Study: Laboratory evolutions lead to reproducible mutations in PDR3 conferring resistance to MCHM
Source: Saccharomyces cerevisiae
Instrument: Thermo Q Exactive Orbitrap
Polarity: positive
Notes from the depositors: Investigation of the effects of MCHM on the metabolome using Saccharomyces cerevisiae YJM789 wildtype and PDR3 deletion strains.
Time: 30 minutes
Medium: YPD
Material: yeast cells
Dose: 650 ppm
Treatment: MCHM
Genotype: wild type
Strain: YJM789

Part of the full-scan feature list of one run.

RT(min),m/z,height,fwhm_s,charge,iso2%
0.32,101.072,8.4e6,14,-,-
0.33,144.066,3.6e6,6,1,-
0.34,64.017,2.3e7,3,-,-
0.34,129.066,5.5e6,4,-,-
0.36,123.056,4.2e7,3,1,-
0.36,61.040,3.0e7,10,-,-
0.36,159.077,8.8e6,9,1,-
0.36,146.060,4.9e6,5,1,10
0.36,185.092,3.2e6,4,1,-
0.39,61.041,3.0e7,3,-,-
0.39,207.186,5.0e6,4,1,-
0.41,193.170,2.2e7,4,1,-
0.41,61.040,2.2e7,6,-,-
0.41,227.155,3.6e6,4,1,-
0.43,179.155,1.6e7,3,1,-
0.43,199.108,4.0e6,5,1,-
0.44,165.139,1.1e7,4,1,-
0.44,191.155,3.6e6,4,1,-
0.45,101.072,7.1e6,4,-,-
0.47,212.103,5.8e6,4,1,-
0.47,130.159,4.8e6,4,1,-
0.47,257.165,3.4e6,4,1,-
0.48,102.128,2.4e7,10,-,-
0.48,151.123,2.2e7,3,1,-
0.48,171.186,5.9e6,4,1,-
0.49,163.123,4.0e6,3,1,-
0.51,243.149,1.4e7,4,1,-
0.53,137.108,4.1e7,5,1,-
0.53,61.041,1.4e7,9,-,-
0.53,151.087,8.1e6,3,1,-
0.53,149.108,7.1e6,4,1,-
0.53,101.072,6.8e6,7,-,-
0.53,229.134,3.7e6,4,1,-
0.55,64.017,2.3e7,4,-,-
0.55,83.061,1.9e7,11,-,-
0.55,227.103,4.2e6,7,1,-
0.56,74.097,1.0e7,5,-,-
0.57,123.092,1.5e7,5,1,-
0.57,135.092,7.0e6,4,1,-
0.63,74.097,1.2e7,9,-,-
0.63,118.123,4.9e6,6,1,-
0.63,94.066,4.5e6,4,1,-
0.63,167.118,4.2e6,6,1,-
0.63,187.072,4.1e6,6,1,-
0.64,218.139,6.0e6,4,1,-
0.65,209.129,1.1e7,5,1,-
0.67,64.017,2.2e7,6,-,-
0.67,83.061,1.8e7,8,-,-
0.68,102.128,1.7e7,5,-,-
0.68,60.082,3.9e6,5,-,-
0.69,104.108,5.1e7,2,-,-
0.69,88.113,2.8e7,4,1,-
0.71,204.123,1.5e8,6,1,1
0.71,102.128,1.5e7,6,-,-
0.73,104.107,1.6e8,3,1,-
0.73,64.017,2.1e7,4,-,-
0.73,74.097,1.7e7,2,-,-
0.73,61.040,1.4e7,9,-,-
0.73,105.111,8.6e6,5,1,-
0.75,137.046,4.0e7,5,1,-
0.75,105.070,1.8e7,3,1,-
0.75,144.982,9.0e6,18,-,-
0.75,160.076,6.4e6,4,1,-
0.75,159.028,3.4e6,5,1,-
0.76,74.097,2.0e7,4,1,-
0.76,160.133,5.3e6,6,1,-
0.77,122.097,1.2e8,5,1,-
0.77,146.097,5.4e6,5,1,-
0.80,74.097,3.8e7,17,1,-
0.80,102.128,1.9e7,5,-,-
0.80,146.118,1.8e7,4,1,-
0.80,61.040,1.5e7,3,-,-
0.81,64.017,2.8e7,4,-,-
0.81,105.043,1.1e7,21,-,-
0.81,101.072,5.9e6,7,-,-
0.81,166.087,4.1e6,6,1,-
0.83,169.076,7.9e6,3,1,-
0.87,183.113,6.5e6,6,1,-
0.87,101.072,5.8e6,14,-,-
0.87,110.061,4.4e6,2,1,-
0.91,144.982,7.7e6,10,-,-
0.92,102.128,1.6e7,6,-,-
0.93,153.041,1.9e7,5,1,10
0.93,140.068,4.8e6,2,-,-
0.96,61.041,1.7e7,3,-,-
0.96,156.042,3.9e6,3,-,-
1.00,61.040,2.4e7,6,-,-
1.00,156.042,6.1e6,5,-,-
1.00,131.534,4.6e6,6,-,-
1.00,118.082,4.5e6,5,1,5
1.01,235.165,8.8e7,6,1,1
1.01,83.061,4.0e7,5,-,-
1.01,140.068,2.3e7,8,1,-
1.01,257.147,1.3e7,7,1,1
1.01,105.043,1.2e7,12,1,-
1.03,118.087,8.4e8,6,1,-
1.03,229.155,2.6e7,4,1,-
1.03,119.084,3.2e6,10,1,-
1.04,137.046,9.6e6,4,1,-
1.04,269.088,5.7e6,4,1,-
